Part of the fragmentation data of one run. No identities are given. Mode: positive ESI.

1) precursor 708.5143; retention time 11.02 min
439.1983 15
440.2019 4
495.2633 84
496.2675 26
497.2704 6
551.3275 100
552.3315 38
553.3341 8
607.3912 93
608.3951 41
609.3978 8
663.4551 72
664.4581 35
665.4628 9
708.5147 3

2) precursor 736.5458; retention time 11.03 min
74.0600 100
75.0639 9
181.0617 9
293.2034 7
311.1360 8
331.1788 9
416.3245 10
480.3154 17
495.2621 7
667.5313 8
669.5422 77
670.5530 21
671.5676 8
672.5575 19
673.5582 12
733.5792 12
734.5776 20
736.5552 87

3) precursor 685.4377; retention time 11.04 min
685.4375 100

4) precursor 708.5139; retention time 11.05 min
439.1962 17
440.2000 4
495.2631 82
496.2664 25
497.2694 6
551.3275 100
552.3298 34
553.3336 8
607.3913 93
608.3940 40
609.3971 7
639.4921 3
663.4550 67
664.4583 33
665.4609 8
705.5443 2

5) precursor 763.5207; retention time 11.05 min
98.0430 2
101.0396 100
102.0422 6
102.0960 24
103.0980 3
123.0126 3
211.0730 3
214.1614 3
247.2217 3
305.2021 3
319.1763 3
347.2473 3
377.2260 3
521.2326 3
760.5912 8
760.6367 10
761.5629 6
761.6130 10

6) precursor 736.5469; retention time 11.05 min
74.0601 28
315.1813 10
369.3454 9
399.2702 11
416.3083 13
428.3652 9
480.3101 16
481.3628 14
614.5695 10
651.5355 10
669.5486 100
670.5457 42
671.5548 9
672.5498 9
673.5614 8
733.5280 20
734.5839 28
736.5574 67

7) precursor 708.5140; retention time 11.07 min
439.1988 14
440.2007 6
495.2645 85
496.2679 25
551.3269 100
552.3295 40
553.3347 6
607.3915 94
608.3920 47
609.3989 13
639.5009 15
640.4985 7
641.5026 3
663.4541 66
664.4591 30
665.4576 4
705.5478 7
708.5168 5

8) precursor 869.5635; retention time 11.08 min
591.2600 44
592.2609 18
593.2737 5
866.6797 3
867.6588 100
869.5643 84

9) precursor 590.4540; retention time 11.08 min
136.9936 4
182.0574 100
183.0606 10
310.2966 11
327.3246 2
337.2623 5
587.4551 7
587.5059 6
587.5463 10
588.4665 4
588.5056 4
588.5475 5
590.4542 64

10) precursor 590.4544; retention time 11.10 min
136.9928 5
137.0329 2
182.0573 100
183.0607 7
303.1801 9
310.2997 21
311.3047 2
327.3253 6
331.2523 2
337.2591 12
338.2640 3
571.5064 4
587.4928 11
587.5529 19
588.4114 4
588.5033 7
588.5488 9
590.4550 62

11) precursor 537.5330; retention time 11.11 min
281.2812 17
282.2665 100
283.2695 21
284.2708 2
299.2931 17
300.2992 5
537.5312 2

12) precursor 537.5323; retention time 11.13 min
123.0126 2
281.2809 16
282.2657 100
283.2695 23
299.2946 21
300.2965 5
537.5312 3

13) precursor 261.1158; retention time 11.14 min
119.0541 6
141.0452 6
259.1031 11
261.1156 100

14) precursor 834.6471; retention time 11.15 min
834.6470 100

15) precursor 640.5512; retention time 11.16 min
84.9940 11
95.0526 3
151.1252 4
177.1424 5
195.1525 4
283.2460 3
285.2650 5
295.1801 3
297.1939 29
298.2008 5
309.3145 3
310.3006 5
328.3332 3
355.2171 2
541.4250 3
637.5176 8
638.5322 25
640.5520 100

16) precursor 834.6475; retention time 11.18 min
832.7232 1
834.6465 100

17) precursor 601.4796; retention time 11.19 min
95.0518 1
147.0887 2
171.0713 1
179.0462 1
179.1204 3
180.1260 1
196.0734 4
197.0799 1
199.1231 1
210.0925 2
295.1343 1
349.2631 1
378.2978 1
598.5226 6
599.3099 1
599.4100 1
599.5054 5
601.4794 100

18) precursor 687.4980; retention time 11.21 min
279.1066 100
280.1103 15
626.5447 4
685.4384 38
685.5267 2
687.4986 88

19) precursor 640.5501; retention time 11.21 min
83.0506 3
84.9950 9
109.0716 3
177.1413 6
193.1380 3
195.1544 5
261.0978 3
283.2508 3
285.2662 3
297.1927 26
298.1958 5
341.2025 3
383.2504 3
619.4978 3
637.3612 3
637.5182 9
638.5328 18
640.5518 100

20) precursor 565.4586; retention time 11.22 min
95.0537 3
119.0573 2
124.0918 2
159.0925 4
161.1104 2
173.1060 2
177.0677 2
264.2470 2
267.2524 2
282.2634 6
307.1923 2
309.2054 9
310.3029 4
323.1335 2
563.3054 3
563.3666 6
563.4454 5
565.4580 100

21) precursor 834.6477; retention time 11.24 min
90.9449 1
132.0747 1
152.0468 1
251.1228 1
295.1419 1
311.1329 1
319.2137 1
563.4670 1
565.4568 2
703.4808 1
821.6378 1
830.6119 1
831.1358 1
831.6331 3
832.5714 2
832.6258 2
832.7194 2
834.6485 100

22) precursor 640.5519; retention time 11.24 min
84.9939 13
112.0474 2
123.0123 2
144.0758 3
177.1431 7
195.1536 5
196.1584 2
261.0926 7
267.2571 3
285.2652 4
295.1802 3
297.1935 22
298.1968 4
356.2649 3
619.5112 2
637.5167 7
638.5346 18
640.5510 100

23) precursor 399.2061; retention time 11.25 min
155.0443 3
161.1072 4
311.1493 4
341.2009 4
397.2181 5
397.2855 4
399.2056 100

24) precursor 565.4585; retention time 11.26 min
95.0525 1
107.0553 2
109.0709 1
121.0723 2
123.0127 1
133.0733 1
135.0918 1
149.1088 1
161.1096 1
252.2543 1
264.2543 14
265.2591 2
282.2664 4
283.2605 1
309.2068 4
310.2131 1
563.4379 2
565.4583 100

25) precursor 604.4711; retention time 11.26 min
196.0742 100
197.0782 11
222.0935 3
601.4795 3
604.4692 73

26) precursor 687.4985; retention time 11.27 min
147.0898 3
181.0619 2
197.0555 3
223.0764 2
224.1826 2
279.1070 71
280.1103 15
281.1115 2
307.1734 3
371.2107 2
517.3820 2
565.4587 2
619.5258 2
684.4689 2
684.5536 6
685.4363 100
685.5275 6
687.4968 65

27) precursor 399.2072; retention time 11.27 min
137.0373 6
209.0631 9
261.1371 4
341.1595 5
397.1879 6
397.2900 5
399.2077 100

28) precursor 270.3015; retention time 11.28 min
81.0355 3
95.0544 2
102.0954 6
105.0388 2
123.0891 2
129.0427 2
131.0579 5
145.0758 3
147.0923 3
156.0688 2
159.0943 5
184.1865 2
186.2010 22
187.2015 6
226.2362 9
227.2414 2
230.1239 4
270.3016 100

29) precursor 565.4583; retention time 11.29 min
107.0550 2
119.0561 2
121.0725 1
135.0905 2
147.0942 1
149.1077 2
159.0919 1
161.1099 2
175.1249 1
252.2523 3
264.2532 31
265.2582 5
282.2662 7
309.2076 6
310.2125 1
563.3640 1
563.4384 4
565.4576 100

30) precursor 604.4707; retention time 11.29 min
196.0744 100
197.0771 7
222.0918 5
601.5002 10
604.4705 74

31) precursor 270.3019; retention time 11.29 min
91.0216 6
119.0571 5
147.0905 3
148.0625 3
156.1488 2
157.0769 2
159.0953 3
186.1999 36
187.2039 5
226.2359 15
230.1250 2
254.2319 2
270.3009 100

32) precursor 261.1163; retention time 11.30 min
147.0557 6
261.1155 100

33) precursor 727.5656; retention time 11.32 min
291.1850 2
319.1767 72
320.1796 11
428.3615 2
429.3707 2
685.4344 21
686.4372 12
687.4422 3
711.5475 1
724.5845 5
725.3646 2
725.4203 2
725.5602 3
727.5657 100

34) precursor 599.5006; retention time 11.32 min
95.0514 2
121.0722 3
147.0893 2
195.0762 2
196.0742 8
209.0590 4
223.0787 3
237.0926 2
251.1091 3
279.1374 2
300.2843 3
309.1539 3
571.5056 4
596.4976 2
597.2852 2
597.3222 5
597.4797 11
599.4998 100

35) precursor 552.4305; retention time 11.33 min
119.0566 6
133.0732 5
157.0760 7
161.1086 5
165.1029 5
171.0938 5
185.1119 5
191.1212 6
197.1149 6
205.1388 26
336.2351 10
349.2452 5
380.2993 5
393.3084 4
459.3560 8
460.3607 5
472.3665 15
550.6266 100

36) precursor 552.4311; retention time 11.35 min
119.0575 5
121.0739 5
123.0134 3
145.0744 5
147.0908 4
157.0754 4
159.0931 5
161.1109 4
165.1033 4
171.0913 4
197.1113 4
205.1382 17
271.1882 4
336.2332 7
337.2401 4
459.3561 8
472.3656 16
550.6264 100

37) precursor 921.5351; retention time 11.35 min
583.2053 4
593.1938 7
594.1968 3
625.2214 100
626.2248 41
627.2195 41
628.2236 12
642.2227 9
643.2321 39
644.2354 14
645.2293 14
646.2307 5
903.5236 10
904.5230 9
905.5231 4
906.5294 4
919.6823 4
921.5409 12

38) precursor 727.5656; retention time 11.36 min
123.0132 2
132.0755 2
197.0590 3
265.1008 2
317.1985 2
319.1771 76
320.1798 11
381.3442 2
428.3661 2
455.3117 2
685.4366 36
686.4409 13
687.4358 4
711.5534 2
724.5890 7
725.3831 2
725.5879 5
727.5659 100

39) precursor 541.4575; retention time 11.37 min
123.0122 3
179.1193 1
181.0616 1
197.0586 1
221.0953 1
256.2475 1
264.2546 1
282.2637 2
283.2679 1
295.1422 1
300.3077 1
307.1346 1
311.2808 2
351.1679 1
437.2213 1
539.2496 1
539.3262 1
541.4568 100

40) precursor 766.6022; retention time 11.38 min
235.1147 1
358.2993 16
359.2063 1
359.3038 3
407.2726 3
408.2860 3
482.3238 27
483.3301 7
642.5798 24
643.5842 15
644.5900 4
691.5570 2
692.5643 3
693.5748 3
763.5962 3
764.5483 2
764.5850 2
766.6035 100

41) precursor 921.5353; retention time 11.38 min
551.2640 21
552.2706 12
553.2677 9
591.2567 12
593.1936 9
625.2220 100
626.2250 51
627.2211 47
628.2253 16
642.2263 9
643.2293 36
644.2351 30
645.2323 26
677.2980 8
903.5323 13
918.5880 11
919.7008 9
921.5282 11

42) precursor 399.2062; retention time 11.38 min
121.0353 3
162.9796 3
163.0477 3
197.0564 3
207.0841 4
235.1155 3
263.1174 3
287.1165 3
325.1331 3
337.1596 5
338.1630 3
341.2038 4
353.1131 3
396.2769 4
396.3705 3
397.1805 3
397.2827 3
399.2054 100

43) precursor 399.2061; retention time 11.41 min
101.0359 3
123.0132 8
123.0493 5
209.0588 7
269.1216 3
337.1675 3
340.1959 4
341.1976 5
397.1351 4
397.2050 4
397.2826 4
399.2076 100

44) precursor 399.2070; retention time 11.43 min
101.0370 3
123.0134 8
180.0543 3
181.0576 3
197.0597 6
209.0553 3
237.0931 4
253.1264 4
255.1044 6
267.1136 3
329.1538 3
341.2034 3
379.1736 3
379.2948 5
396.3746 3
397.1762 6
397.2200 5
399.2058 100

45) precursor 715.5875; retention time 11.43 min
111.0878 3
161.1080 4
335.1742 6
337.1485 3
369.1820 3
369.3428 8
370.3463 2
423.3583 7
697.5759 48
698.5801 22
699.5466 3
699.5848 5
712.5494 3
712.5930 3
713.5354 9
713.5869 5
713.6453 4
715.5870 100

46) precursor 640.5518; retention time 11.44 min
84.9936 12
137.0307 2
144.0758 5
177.1410 6
181.0641 2
193.1398 3
195.1533 6
197.0575 2
237.0939 3
259.1171 3
295.1363 3
297.1924 18
298.2032 3
323.1347 3
573.4930 8
637.5291 3
638.5364 15
640.5494 100

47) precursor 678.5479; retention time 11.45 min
136.0465 1
150.0664 1
331.2525 7
332.2553 2
349.2659 2
358.2993 21
359.3023 4
360.3130 3
422.3001 60
423.3042 16
424.3019 5
614.5481 21
615.5525 11
616.5537 2
675.5938 5
676.5432 1
676.5936 3
678.5477 100

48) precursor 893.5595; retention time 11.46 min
539.2391 100
540.2432 35
541.2429 7
583.2292 4
614.2520 4
615.2568 21
616.2615 10
835.5211 3
893.5596 32

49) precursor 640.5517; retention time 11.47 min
84.9935 11
95.0541 3
97.0687 3
144.0776 4
151.1237 4
177.1408 4
195.1520 4
234.0951 4
253.0846 2
295.1767 4
297.1924 23
298.1949 6
310.3030 3
311.3012 2
637.5079 4
638.5352 15
638.6142 2
640.5506 100

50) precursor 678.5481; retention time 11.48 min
136.0473 2
220.1499 2
331.2534 3
358.2988 20
359.3033 4
360.3112 3
422.3003 58
423.3039 14
424.3035 4
614.5482 22
615.5510 9
616.5576 2
678.5477 100

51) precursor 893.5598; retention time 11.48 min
539.2391 100
540.2426 36
541.2472 7
542.2360 2
583.2366 3
614.2456 3
615.2567 20
616.2592 11
617.2687 2
893.5590 29

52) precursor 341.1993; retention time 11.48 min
128.1171 3
135.0539 4
181.0612 4
204.0448 4
209.0587 6
223.0762 4
253.0350 4
253.1251 4
339.1859 16
341.1980 100

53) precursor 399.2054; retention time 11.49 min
123.0140 5
123.0507 5
132.9598 4
179.0434 3
181.0627 6
195.0739 3
209.0628 5
223.0794 4
237.0968 5
253.1249 5
267.0735 3
315.1733 3
339.1843 3
341.2009 3
397.1769 5
397.2133 5
397.2962 4
399.2070 100

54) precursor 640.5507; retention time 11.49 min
84.9939 13
99.0117 4
123.0148 4
144.0766 6
177.1418 4
195.1553 4
234.0944 12
235.0982 4
267.2583 3
283.2479 3
285.2661 5
295.1360 4
295.1790 6
297.1934 25
298.1939 6
637.5190 5
638.5349 17
640.5527 100

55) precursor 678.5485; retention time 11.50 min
136.0448 2
150.0655 2
220.1500 1
331.2531 2
358.2996 20
359.3036 6
360.3129 3
422.3006 59
423.3030 16
424.3009 4
614.5485 25
615.5515 11
616.5550 2
678.5483 100

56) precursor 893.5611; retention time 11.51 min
539.2399 100
540.2423 37
541.2452 6
583.2308 3
584.2368 2
614.2473 3
615.2589 21
616.2587 10
617.2644 2
893.5599 30

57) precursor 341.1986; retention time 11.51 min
120.0613 5
123.0129 7
163.0483 6
183.0912 8
195.0815 6
209.0589 9
266.0950 6
339.1252 8
339.1863 34
341.1982 100

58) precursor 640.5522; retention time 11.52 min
84.9934 15
97.0709 4
109.0721 3
144.0769 4
171.0412 3
177.1433 4
181.0625 4
195.1550 4
234.0923 24
235.1064 4
237.0952 4
285.2692 6
295.1762 3
297.1942 17
356.2737 4
637.4927 3
638.5331 20
640.5527 100

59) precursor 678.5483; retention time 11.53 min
136.0470 2
150.0642 1
220.1503 1
331.2536 2
358.2989 20
359.3059 4
360.3152 3
422.3000 55
423.3033 17
424.3015 4
614.5482 27
615.5505 10
616.5520 2
675.5875 1
678.5482 100

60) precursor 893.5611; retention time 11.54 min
539.2399 100
540.2433 33
541.2464 7
583.2294 3
614.2464 2
615.2557 20
616.2616 8
893.5609 28

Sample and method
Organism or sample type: Sarcophyton glaucum
MS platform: maXis
Study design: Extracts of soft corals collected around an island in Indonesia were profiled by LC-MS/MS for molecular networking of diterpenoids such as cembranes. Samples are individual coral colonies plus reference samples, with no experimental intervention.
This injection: extract: dichloromethane-methanol (1:1); method: C18 reverse phase, ESI positive, maXis; material: soft coral, dried; setting: marine, 5-30 m depth
Title: Indonesian Marine Soft Coral in Sabang Island 2020
